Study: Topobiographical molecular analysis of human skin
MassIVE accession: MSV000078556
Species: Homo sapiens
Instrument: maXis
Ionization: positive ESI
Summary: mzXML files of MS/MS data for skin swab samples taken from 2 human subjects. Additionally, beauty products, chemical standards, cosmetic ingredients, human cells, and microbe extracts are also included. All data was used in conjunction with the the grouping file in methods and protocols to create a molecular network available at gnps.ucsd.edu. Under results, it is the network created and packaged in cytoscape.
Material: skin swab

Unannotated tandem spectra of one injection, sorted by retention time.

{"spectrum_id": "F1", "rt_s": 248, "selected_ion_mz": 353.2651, "peaks": [[94.070,21],[98.979,27],[100.991,22],[113.060,21],[121.066,20],[139.990,20],[141.021,22],[155.074,25],[159.029,20],[177.044,21],[181.056,32],[195.127,26],[203.146,21],[236.080,25],[251.202,23],[255.141,21],[270.159,23],[289.112,95],[291.076,25],[317.169,37],[346.678,27],[351.215,100]]}

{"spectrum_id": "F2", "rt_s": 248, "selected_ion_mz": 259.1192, "peaks": [[99.034,93],[105.073,76],[106.038,100],[125.062,69],[129.120,66],[144.085,86],[147.118,69],[149.126,72],[160.999,69],[162.136,72],[164.084,66],[173.080,69],[195.177,79],[203.177,83],[209.145,72],[225.149,76],[242.029,66],[243.078,79],[243.137,83],[249.101,76],[257.247,69]]}

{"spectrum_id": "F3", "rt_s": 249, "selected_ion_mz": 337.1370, "peaks": [[105.035,63],[110.078,63],[137.067,60],[151.110,60],[153.098,68],[155.109,98],[188.008,63],[191.099,63],[201.167,55],[225.089,63],[240.118,58],[241.092,60],[253.024,58],[260.161,73],[268.794,58],[290.188,58],[291.157,53],[303.164,100],[311.064,55],[318.123,70],[319.148,58],[335.183,68]]}

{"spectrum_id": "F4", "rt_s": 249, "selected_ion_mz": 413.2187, "peaks": [[99.044,44],[120.079,47],[123.054,44],[129.088,44],[148.127,47],[149.136,44],[165.055,42],[187.116,44],[195.108,47],[209.114,56],[223.174,44],[237.143,47],[269.101,46],[275.149,63],[292.118,47],[297.172,100],[343.229,60],[369.197,88],[377.228,82],[397.211,63],[411.181,61],[411.232,72]]}

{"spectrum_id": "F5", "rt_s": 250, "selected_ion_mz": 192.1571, "peaks": [[91.054,8],[100.075,12],[105.033,15],[107.084,3],[109.096,4],[118.064,4],[119.049,100],[120.053,14],[121.061,4],[123.043,4],[123.076,4],[131.050,4],[135.118,7],[136.116,4],[137.051,5],[145.106,4],[155.090,4],[155.107,5],[163.109,4],[167.092,6],[175.150,4],[184.092,4]]}

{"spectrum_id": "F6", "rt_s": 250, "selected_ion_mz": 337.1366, "peaks": [[110.072,34],[119.086,31],[143.084,31],[147.086,51],[147.115,37],[149.057,57],[151.081,33],[154.032,30],[162.070,36],[171.053,36],[189.051,31],[189.129,51],[191.107,37],[199.147,39],[202.082,37],[246.101,43],[256.002,33],[309.070,31],[312.115,36],[317.187,36],[335.182,74],[335.219,100]]}

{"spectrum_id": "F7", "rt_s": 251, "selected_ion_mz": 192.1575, "peaks": [[91.054,20],[92.060,7],[105.032,28],[109.027,10],[119.050,100],[120.051,7],[123.044,12],[130.979,8],[133.065,9],[135.094,7],[136.064,7],[136.119,8],[147.045,8],[154.106,8],[157.077,8],[160.177,9],[166.092,8],[166.986,9],[170.962,8],[173.012,10],[173.030,8],[183.075,9]]}

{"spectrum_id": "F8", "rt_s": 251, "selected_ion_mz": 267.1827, "peaks": [[99.084,58],[115.025,52],[125.096,62],[134.079,68],[143.111,65],[149.132,62],[159.122,52],[165.089,55],[175.105,52],[177.163,60],[179.178,52],[209.121,60],[223.141,68],[223.183,58],[231.143,55],[234.102,70],[240.133,62],[249.193,58],[252.227,62],[257.127,58],[260.171,68],[265.104,100]]}

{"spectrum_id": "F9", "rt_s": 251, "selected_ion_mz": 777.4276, "peaks": [[105.071,51],[131.085,100],[220.110,49],[315.098,46],[385.218,46],[393.224,51],[437.210,49],[437.250,60],[464.273,53],[484.120,63],[491.277,51],[531.837,47],[538.711,46],[542.312,49],[582.268,53],[588.749,46],[594.315,54],[649.175,46],[676.205,54],[690.681,51],[713.679,47],[746.812,46]]}

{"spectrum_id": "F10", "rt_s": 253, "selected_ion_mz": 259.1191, "peaks": [[109.067,58],[111.086,81],[118.092,63],[130.977,58],[138.063,58],[149.061,53],[155.838,49],[163.069,77],[164.081,91],[165.084,100],[167.141,53],[172.108,56],[182.072,53],[184.143,56],[200.114,56],[212.203,53],[229.103,51],[239.169,56],[241.105,51],[244.814,51],[245.076,60],[253.147,70]]}

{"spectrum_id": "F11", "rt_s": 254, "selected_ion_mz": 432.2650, "peaks": [[107.087,11],[125.097,22],[135.077,8],[171.101,19],[189.112,7],[199.130,9],[217.139,8],[227.127,51],[228.134,10],[235.133,10],[239.123,8],[245.138,100],[246.144,9],[295.151,22],[296.151,9],[355.170,7],[397.223,17],[398.219,9],[415.232,71],[416.232,24],[430.260,7],[430.325,7]]}

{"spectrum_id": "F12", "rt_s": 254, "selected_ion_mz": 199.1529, "peaks": [[91.054,8],[93.072,6],[97.101,47],[107.086,32],[108.091,5],[109.104,5],[111.046,4],[111.079,6],[125.097,100],[126.099,17],[131.075,4],[135.081,22],[136.086,5],[143.107,9],[147.031,4],[153.092,21],[154.099,4],[171.136,4],[175.079,4],[179.108,4],[183.058,4],[193.044,4]]}

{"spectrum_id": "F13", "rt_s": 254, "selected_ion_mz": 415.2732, "peaks": [[119.084,25],[167.107,45],[171.103,89],[172.104,23],[181.142,23],[189.109,26],[191.102,27],[209.051,35],[213.152,25],[227.057,37],[227.126,100],[303.090,33],[305.147,27],[307.140,27],[313.180,24],[361.206,31],[377.270,50],[379.205,25],[379.242,25],[395.246,31],[397.214,41],[413.206,31]]}

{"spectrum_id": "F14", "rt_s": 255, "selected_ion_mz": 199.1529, "peaks": [[97.101,35],[105.071,7],[107.086,38],[108.088,10],[109.100,20],[110.047,8],[110.120,7],[111.043,11],[111.081,15],[125.097,100],[126.097,8],[135.081,40],[143.106,11],[151.041,12],[153.090,17],[154.102,8],[155.112,7],[171.076,8],[172.048,8],[172.139,11],[180.992,7],[183.101,8]]}

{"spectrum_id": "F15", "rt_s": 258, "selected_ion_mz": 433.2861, "peaks": [[125.096,10],[126.099,9],[135.013,11],[175.110,10],[179.066,9],[196.909,9],[216.134,8],[227.129,100],[228.132,13],[232.125,9],[245.138,44],[293.214,9],[307.188,9],[359.142,11],[362.231,9],[378.230,16],[381.211,9],[397.221,17],[399.244,13],[415.232,59],[416.239,53],[417.242,11]]}

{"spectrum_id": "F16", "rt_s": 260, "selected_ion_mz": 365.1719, "peaks": [[118.923,25],[141.091,24],[144.061,27],[170.827,24],[193.119,34],[215.022,24],[219.085,39],[240.833,23],[243.096,32],[270.147,25],[284.120,26],[285.091,23],[311.215,35],[327.183,28],[327.234,25],[329.247,30],[331.187,54],[332.231,25],[345.196,29],[349.172,31],[349.205,54],[363.207,100]]}

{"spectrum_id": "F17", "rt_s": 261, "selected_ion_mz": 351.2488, "peaks": [[99.107,31],[100.084,23],[105.033,23],[112.991,24],[123.076,35],[127.108,24],[149.133,40],[165.089,26],[169.132,25],[177.123,26],[191.069,24],[205.143,30],[211.066,25],[215.150,29],[219.052,26],[269.134,27],[285.106,33],[293.218,25],[307.173,45],[331.076,26],[349.167,28],[349.202,100]]}

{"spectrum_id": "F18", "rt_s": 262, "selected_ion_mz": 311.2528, "peaks": [[99.081,18],[107.087,12],[123.081,14],[125.095,20],[139.111,32],[151.113,21],[155.106,32],[163.112,18],[179.107,13],[189.125,13],[209.115,14],[229.195,13],[247.206,11],[251.166,13],[257.189,13],[273.187,21],[275.202,44],[276.200,12],[291.196,26],[293.211,100],[294.215,48],[309.168,17]]}

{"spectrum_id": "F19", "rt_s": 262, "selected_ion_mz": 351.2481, "peaks": [[91.053,19],[99.046,24],[125.096,19],[137.060,23],[139.114,19],[149.133,28],[150.999,19],[155.102,19],[160.076,21],[163.120,21],[169.088,21],[183.103,36],[195.098,29],[247.088,23],[251.123,33],[256.117,19],[265.156,19],[277.128,25],[293.203,20],[311.227,31],[316.157,23],[349.199,100]]}

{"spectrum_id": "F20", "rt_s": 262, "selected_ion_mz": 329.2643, "peaks": [[105.033,11],[107.086,12],[109.099,13],[127.076,10],[139.110,37],[149.059,66],[151.111,12],[155.106,30],[157.122,52],[165.129,8],[167.106,12],[173.115,9],[195.137,16],[211.136,11],[275.199,22],[276.198,10],[293.174,12],[293.210,100],[294.215,26],[295.225,10],[311.221,18],[312.220,15]]}

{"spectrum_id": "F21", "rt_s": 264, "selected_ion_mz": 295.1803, "peaks": [[97.101,24],[106.077,25],[128.063,24],[141.126,25],[147.117,42],[149.097,33],[151.110,25],[156.985,24],[163.147,25],[181.088,26],[195.097,27],[195.138,27],[207.138,26],[214.110,26],[223.133,57],[257.190,26],[272.139,26],[276.143,28],[277.220,61],[277.251,25],[293.178,39],[293.207,100]]}

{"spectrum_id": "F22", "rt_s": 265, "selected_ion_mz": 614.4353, "peaks": [[121.101,9],[127.040,7],[143.107,6],[145.048,7],[155.097,7],[163.058,34],[181.067,7],[207.139,7],[219.210,15],[237.220,15],[238.226,11],[255.232,100],[256.233,41],[261.110,8],[273.242,35],[325.110,9],[519.797,7],[580.331,6],[593.323,7],[597.360,9],[611.343,10],[612.337,6]]}

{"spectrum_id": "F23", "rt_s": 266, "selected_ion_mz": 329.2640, "peaks": [[105.069,7],[119.086,11],[137.094,7],[139.113,7],[149.059,55],[151.110,9],[155.107,30],[157.122,55],[173.118,12],[189.114,7],[195.141,10],[211.132,15],[247.207,6],[257.193,6],[259.158,6],[275.164,8],[275.203,19],[276.205,6],[293.211,100],[294.214,6],[295.222,7],[311.220,23]]}

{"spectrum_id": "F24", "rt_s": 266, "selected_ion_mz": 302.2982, "peaks": [[95.083,8],[126.104,8],[141.091,8],[143.096,7],[151.107,7],[161.926,8],[183.174,23],[187.004,8],[193.047,8],[201.164,7],[225.143,18],[235.086,8],[236.237,19],[237.184,7],[237.234,10],[241.194,7],[248.235,14],[249.185,10],[266.248,100],[267.250,19],[268.268,8],[284.259,8]]}

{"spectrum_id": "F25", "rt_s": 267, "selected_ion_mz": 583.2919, "peaks": [[102.065,38],[103.057,33],[124.087,34],[129.070,33],[131.088,44],[133.085,71],[155.096,32],[157.104,30],[166.089,39],[168.105,32],[177.113,51],[183.095,33],[190.122,32],[221.136,59],[243.150,60],[267.155,40],[293.210,35],[355.080,46],[538.295,34],[565.269,35],[581.345,100],[581.364,79]]}

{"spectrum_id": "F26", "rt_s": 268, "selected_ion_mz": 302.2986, "peaks": [[93.058,6],[95.085,6],[101.063,6],[109.067,8],[122.092,6],[123.117,6],[137.056,11],[154.123,6],[181.126,6],[183.171,12],[192.070,6],[225.144,6],[229.070,6],[236.236,19],[237.107,6],[243.134,6],[244.112,6],[249.184,11],[264.234,6],[266.066,7],[266.246,100],[267.254,15]]}

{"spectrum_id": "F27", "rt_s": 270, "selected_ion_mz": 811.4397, "peaks": [[97.026,12],[99.006,18],[117.018,16],[127.039,11],[215.018,10],[233.028,100],[234.033,10],[235.032,11],[243.049,56],[255.230,19],[311.143,9],[359.061,41],[360.065,12],[377.072,42],[378.076,17],[467.231,10],[501.303,9],[503.099,24],[521.115,17],[538.780,11],[539.128,32],[717.508,10]]}

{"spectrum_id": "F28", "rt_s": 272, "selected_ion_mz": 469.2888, "peaks": [[109.075,38],[125.096,48],[133.105,43],[137.095,37],[167.103,45],[175.039,38],[179.084,40],[181.086,38],[197.090,45],[198.125,42],[224.802,42],[234.114,38],[261.107,100],[419.277,52],[425.338,48],[433.264,68],[433.316,63],[434.262,45],[435.251,60],[448.258,40],[449.259,49],[467.263,38]]}

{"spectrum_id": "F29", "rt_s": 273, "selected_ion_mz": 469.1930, "peaks": [[99.044,53],[105.069,70],[129.118,51],[147.074,67],[163.079,70],[221.114,58],[233.074,63],[241.132,60],[245.141,56],[261.109,93],[267.158,88],[271.065,53],[285.180,56],[337.097,58],[417.267,86],[419.299,58],[431.271,77],[435.275,100],[435.323,77],[451.311,60],[457.762,56],[467.252,84]]}

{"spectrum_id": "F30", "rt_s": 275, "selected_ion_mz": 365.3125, "peaks": [[99.054,26],[110.070,47],[119.084,26],[126.053,28],[133.103,28],[135.117,27],[145.039,26],[151.067,33],[156.080,100],[179.110,44],[184.138,28],[195.105,28],[209.148,26],[243.094,26],[261.143,43],[262.210,34],[263.208,28],[300.228,26],[340.383,30],[347.196,31],[349.204,35],[363.231,36]]}

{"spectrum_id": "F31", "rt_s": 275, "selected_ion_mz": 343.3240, "peaks": [[104.949,2],[105.033,9],[106.042,2],[123.012,2],[123.079,3],[157.099,2],[163.076,23],[171.100,2],[174.096,2],[183.173,2],[209.115,4],[231.178,2],[240.032,2],[240.232,100],[241.235,22],[242.240,4],[248.095,2],[250.100,2],[291.193,3],[309.201,3],[325.200,3],[325.258,2]]}

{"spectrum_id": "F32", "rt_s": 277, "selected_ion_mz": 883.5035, "peaks": [[111.043,29],[127.071,13],[155.070,100],[156.076,15],[173.081,61],[217.107,72],[261.134,31],[323.171,22],[433.207,70],[452.228,13],[477.237,12],[561.249,22],[605.283,28],[606.270,15],[649.308,69],[650.312,33],[651.307,14],[693.329,13],[755.364,15],[777.350,23],[865.406,76],[866.411,44]]}

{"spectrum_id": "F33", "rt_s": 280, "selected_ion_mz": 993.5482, "peaks": [[98.975,46],[100.048,52],[127.074,46],[136.077,50],[155.070,65],[181.155,48],[253.153,48],[277.171,54],[281.141,60],[292.077,54],[341.169,52],[349.163,52],[353.146,48],[365.132,50],[374.965,48],[389.256,48],[390.131,54],[414.018,54],[473.200,92],[633.345,56],[818.232,56],[905.398,100]]}

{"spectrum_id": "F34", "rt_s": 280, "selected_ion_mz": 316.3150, "peaks": [[105.034,40],[109.106,10],[125.095,7],[136.080,8],[139.079,7],[149.059,100],[150.063,15],[155.107,13],[176.080,10],[203.112,8],[209.121,8],[210.195,8],[250.253,17],[251.193,11],[261.184,10],[262.076,8],[279.199,9],[280.262,46],[287.140,9],[291.038,8],[297.224,8],[298.289,10]]}

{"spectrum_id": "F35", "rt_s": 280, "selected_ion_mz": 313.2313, "peaks": [[105.033,40],[125.097,39],[143.108,17],[149.060,100],[151.080,12],[155.992,10],[171.101,18],[173.119,10],[177.123,10],[189.113,24],[209.151,16],[231.033,11],[231.181,10],[265.216,12],[275.122,10],[277.184,14],[277.217,22],[279.198,24],[280.197,11],[295.192,15],[295.221,15],[303.149,10]]}

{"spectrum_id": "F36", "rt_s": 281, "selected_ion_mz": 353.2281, "peaks": [[94.068,23],[96.045,19],[97.028,23],[107.086,42],[110.103,23],[110.973,21],[123.083,20],[128.964,23],[167.108,100],[207.141,22],[224.152,23],[231.178,23],[233.114,22],[235.101,21],[251.122,21],[254.135,21],[302.215,20],[333.226,29],[334.235,47],[335.238,37],[351.171,29],[351.211,77]]}

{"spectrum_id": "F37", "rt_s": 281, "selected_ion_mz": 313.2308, "peaks": [[105.032,24],[107.089,7],[125.097,19],[126.099,6],[129.018,6],[135.120,6],[143.109,9],[149.060,100],[150.066,12],[165.127,8],[171.101,21],[189.113,30],[196.106,6],[220.131,8],[224.101,6],[233.185,8],[240.124,6],[261.185,13],[273.157,7],[279.195,76],[280.190,9],[293.209,9]]}

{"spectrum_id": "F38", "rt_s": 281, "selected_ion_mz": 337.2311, "peaks": [[111.048,16],[118.057,19],[126.104,16],[127.036,18],[155.107,16],[167.111,17],[184.108,21],[187.080,19],[195.083,16],[197.155,16],[215.098,16],[257.117,17],[257.203,23],[264.011,18],[291.194,19],[295.129,17],[301.179,19],[319.127,19],[319.184,17],[328.206,19],[335.185,41],[335.217,100]]}

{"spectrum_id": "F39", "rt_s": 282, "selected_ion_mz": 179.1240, "peaks": [[97.104,19],[105.034,44],[105.073,24],[107.049,23],[115.055,36],[117.072,21],[118.078,39],[119.081,20],[123.044,100],[124.047,24],[132.051,20],[135.119,24],[139.023,22],[143.084,24],[146.058,21],[147.067,24],[157.049,20],[158.060,21],[161.044,24],[161.096,57],[162.995,24],[175.023,20]]}

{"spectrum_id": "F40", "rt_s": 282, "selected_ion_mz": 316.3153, "peaks": [[105.033,25],[107.128,5],[149.059,57],[150.065,8],[161.130,5],[197.189,7],[250.254,13],[251.262,5],[257.177,5],[262.249,6],[268.266,6],[279.195,17],[279.240,5],[280.195,10],[280.263,100],[281.265,19],[282.167,11],[282.262,7],[292.068,7],[297.219,9],[298.277,13],[299.280,8]]}

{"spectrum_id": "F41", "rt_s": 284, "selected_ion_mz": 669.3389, "peaks": [[99.082,51],[105.035,100],[111.046,51],[141.070,62],[143.083,68],[146.090,60],[149.068,51],[189.121,57],[199.077,55],[227.145,57],[253.112,51],[275.169,53],[276.067,55],[313.170,60],[316.287,77],[331.249,51],[337.106,51],[347.177,55],[553.027,53],[563.461,64],[659.403,70],[667.365,87]]}

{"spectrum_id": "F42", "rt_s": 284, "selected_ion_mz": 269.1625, "peaks": [[93.068,12],[111.078,13],[119.089,13],[120.095,12],[135.080,14],[141.176,12],[145.101,12],[149.133,14],[155.109,12],[167.071,14],[174.096,12],[181.059,12],[189.065,13],[205.083,12],[205.189,12],[215.118,12],[231.084,12],[237.184,23],[250.147,19],[252.170,13],[261.098,14],[267.155,100]]}

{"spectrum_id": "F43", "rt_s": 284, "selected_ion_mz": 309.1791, "peaks": [[103.055,45],[115.054,41],[119.049,75],[128.064,42],[133.064,50],[137.060,87],[147.043,52],[153.090,40],[161.056,64],[162.068,52],[165.070,48],[185.095,57],[191.106,48],[207.076,50],[229.083,45],[235.073,41],[249.125,55],[267.101,91],[269.137,53],[277.125,77],[291.195,100],[307.189,48]]}

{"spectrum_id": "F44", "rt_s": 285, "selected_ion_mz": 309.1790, "peaks": [[107.049,45],[107.085,34],[131.047,31],[133.064,31],[137.063,37],[161.060,57],[162.066,50],[163.073,54],[181.086,33],[185.097,38],[191.084,31],[191.108,40],[207.079,51],[211.167,31],[235.074,100],[236.080,31],[250.129,38],[267.103,35],[277.122,72],[289.179,62],[292.196,32],[307.186,33]]}

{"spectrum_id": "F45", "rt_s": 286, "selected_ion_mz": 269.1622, "peaks": [[93.070,20],[95.087,30],[105.035,36],[107.084,24],[113.096,24],[121.102,20],[123.008,22],[127.113,21],[133.051,26],[139.114,22],[149.063,24],[153.089,31],[161.994,22],[167.070,34],[169.155,22],[191.177,35],[223.212,22],[247.109,24],[252.237,24],[254.250,21],[267.156,100],[267.196,28]]}

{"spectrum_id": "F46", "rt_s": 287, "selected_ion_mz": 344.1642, "peaks": [[105.033,49],[106.035,13],[127.076,9],[136.124,7],[145.018,24],[145.969,9],[155.069,45],[163.075,100],[164.079,22],[175.113,7],[240.235,12],[251.080,32],[254.094,8],[255.055,12],[273.066,16],[275.199,7],[279.194,10],[291.071,15],[291.196,11],[311.215,9],[324.191,9],[327.215,28]]}

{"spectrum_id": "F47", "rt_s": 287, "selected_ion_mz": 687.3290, "peaks": [[143.089,48],[159.117,54],[160.091,54],[173.077,48],[178.056,56],[189.070,52],[203.140,48],[211.127,48],[233.162,54],[256.126,48],[273.065,50],[283.128,54],[311.178,56],[331.857,52],[339.207,56],[344.130,100],[361.191,50],[366.230,50],[457.267,60],[458.286,50],[525.302,65],[571.970,52]]}

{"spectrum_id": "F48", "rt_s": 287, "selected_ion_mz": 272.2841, "peaks": [[100.078,8],[121.100,17],[125.098,8],[133.102,8],[159.094,9],[161.084,11],[183.181,8],[197.046,8],[211.173,8],[219.175,14],[220.107,8],[221.158,9],[224.234,27],[224.259,10],[229.082,8],[229.217,8],[236.237,9],[237.192,9],[237.224,9],[245.187,10],[254.249,100],[255.256,8]]}

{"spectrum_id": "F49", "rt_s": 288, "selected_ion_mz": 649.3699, "peaks": [[89.027,7],[99.043,10],[111.043,59],[113.059,12],[119.082,11],[127.075,26],[155.071,100],[156.074,33],[173.083,15],[217.107,16],[218.113,8],[315.860,9],[335.213,13],[337.105,37],[338.111,18],[353.082,8],[413.242,7],[587.341,7],[605.278,27],[606.275,13],[615.363,8],[647.409,10]]}

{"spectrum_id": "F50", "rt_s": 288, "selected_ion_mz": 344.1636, "peaks": [[105.034,51],[106.036,13],[141.086,12],[155.070,20],[163.075,100],[164.077,33],[181.062,8],[200.007,8],[211.091,8],[226.109,11],[240.239,8],[251.078,24],[273.063,11],[289.183,14],[291.205,8],[307.229,11],[309.209,21],[311.045,8],[326.238,10],[327.231,9],[328.194,8],[331.669,9]]}

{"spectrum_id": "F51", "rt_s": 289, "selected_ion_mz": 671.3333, "peaks": [[155.072,75],[176.119,28],[189.111,25],[211.023,28],[252.162,25],[288.291,52],[294.229,29],[344.160,37],[349.198,29],[354.229,28],[366.200,26],[395.708,26],[427.132,26],[431.252,28],[453.417,26],[462.501,29],[617.365,30],[651.333,63],[652.318,27],[667.337,26],[668.335,35],[669.274,100]]}

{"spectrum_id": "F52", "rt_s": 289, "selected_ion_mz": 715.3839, "peaks": [[107.089,68],[109.098,71],[110.072,68],[124.078,74],[147.122,100],[241.071,74],[249.051,74],[253.030,68],[277.185,68],[281.175,74],[294.226,71],[355.163,76],[403.251,71],[441.669,97],[450.247,79],[501.292,71],[513.267,71],[543.841,71],[569.272,71],[570.269,79],[622.385,71],[713.363,76]]}

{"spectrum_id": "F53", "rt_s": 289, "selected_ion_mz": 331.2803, "peaks": [[105.033,40],[130.051,15],[141.090,14],[143.101,7],[149.060,100],[150.061,20],[155.104,7],[211.134,8],[233.120,7],[243.091,8],[247.203,10],[251.057,9],[261.217,12],[275.194,10],[277.181,7],[277.218,12],[278.218,10],[293.213,37],[295.226,18],[299.240,8],[329.173,13],[329.234,8]]}

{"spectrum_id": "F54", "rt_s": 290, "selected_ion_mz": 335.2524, "peaks": [[85.113,18],[105.036,22],[115.005,18],[147.118,25],[149.058,50],[150.064,39],[154.096,18],[167.106,18],[200.052,19],[202.102,17],[237.163,18],[251.000,19],[275.199,18],[279.232,23],[288.108,19],[288.237,27],[302.181,23],[316.282,25],[319.187,39],[320.196,21],[333.159,36],[333.203,100]]}

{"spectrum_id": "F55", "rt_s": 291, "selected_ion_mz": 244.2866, "peaks": [[107.081,45],[109.109,55],[113.058,57],[124.129,45],[133.100,95],[135.112,48],[137.095,73],[145.099,55],[151.113,48],[155.070,100],[155.104,50],[179.110,52],[188.155,52],[189.106,45],[207.139,59],[209.118,45],[209.147,57],[223.099,50],[226.254,75],[227.256,59],[237.016,45],[242.178,93]]}

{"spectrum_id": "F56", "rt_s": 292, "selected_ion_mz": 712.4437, "peaks": [[111.042,45],[111.086,29],[129.091,35],[149.063,23],[155.069,35],[173.081,67],[201.113,39],[217.103,24],[243.089,20],[255.128,21],[261.135,41],[263.149,58],[263.188,20],[392.239,20],[417.209,44],[433.204,100],[477.231,26],[481.254,24],[577.337,23],[649.303,26],[695.351,47],[710.461,21]]}

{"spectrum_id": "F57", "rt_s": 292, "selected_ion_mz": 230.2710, "peaks": [[105.034,79],[109.071,68],[123.116,53],[128.112,61],[128.130,66],[135.117,53],[137.064,63],[139.117,71],[143.071,74],[149.061,50],[151.121,68],[155.067,53],[186.955,55],[187.131,92],[189.089,66],[191.055,66],[195.077,58],[197.012,61],[212.238,100],[215.106,63],[227.880,63],[228.272,84]]}

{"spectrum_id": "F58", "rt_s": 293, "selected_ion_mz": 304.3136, "peaks": [[112.048,35],[133.102,31],[142.028,37],[155.107,74],[163.111,34],[196.076,45],[201.178,31],[215.031,31],[215.086,31],[221.162,34],[226.109,31],[233.992,35],[235.223,46],[256.261,47],[257.270,34],[264.127,34],[267.193,53],[268.258,68],[269.261,65],[283.090,32],[286.273,100],[289.181,39]]}

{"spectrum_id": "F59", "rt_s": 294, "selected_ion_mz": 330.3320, "peaks": [[98.984,6],[105.034,18],[129.037,4],[137.134,5],[141.090,5],[149.059,100],[149.099,5],[150.065,6],[163.120,3],[197.117,5],[211.134,4],[264.268,6],[272.136,4],[275.201,5],[277.213,4],[277.250,4],[279.035,5],[292.262,4],[293.213,7],[294.279,44],[295.285,7],[296.222,5]]}

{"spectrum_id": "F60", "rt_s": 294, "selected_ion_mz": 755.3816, "peaks": [[117.071,51],[189.109,49],[195.120,74],[201.094,49],[209.132,76],[213.090,51],[253.164,100],[283.155,49],[309.224,49],[310.197,51],[312.287,55],[333.203,49],[335.016,49],[359.146,49],[442.145,57],[455.183,51],[485.889,49],[502.339,55],[614.293,53],[695.268,49],[737.375,65],[753.361,74]]}

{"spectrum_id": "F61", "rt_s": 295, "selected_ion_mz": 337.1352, "peaks": [[141.157,23],[146.042,18],[155.109,19],[179.077,19],[181.107,20],[183.114,20],[184.151,22],[189.021,20],[201.164,19],[202.034,20],[236.089,19],[253.046,24],[257.146,18],[275.166,31],[285.183,21],[293.210,26],[295.050,22],[295.183,21],[301.210,18],[311.118,21],[321.164,30],[335.219,100]]}

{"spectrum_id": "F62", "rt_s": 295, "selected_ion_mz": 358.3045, "peaks": [[99.074,9],[105.034,48],[121.106,9],[125.985,8],[143.103,9],[163.075,100],[164.080,16],[183.130,9],[189.166,8],[226.166,10],[243.116,9],[251.045,9],[252.863,8],[269.130,9],[297.210,10],[304.154,10],[307.231,9],[321.200,9],[321.244,8],[323.221,9],[342.261,14],[356.272,14]]}

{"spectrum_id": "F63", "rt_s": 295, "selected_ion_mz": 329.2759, "peaks": [[105.032,19],[109.104,10],[111.081,8],[129.065,17],[130.051,31],[133.102,10],[147.075,52],[149.059,100],[151.111,7],[155.074,6],[155.104,9],[169.127,8],[174.993,6],[183.174,8],[200.204,9],[211.130,7],[265.217,9],[291.194,7],[293.212,10],[294.276,7],[311.227,10],[312.228,8]]}
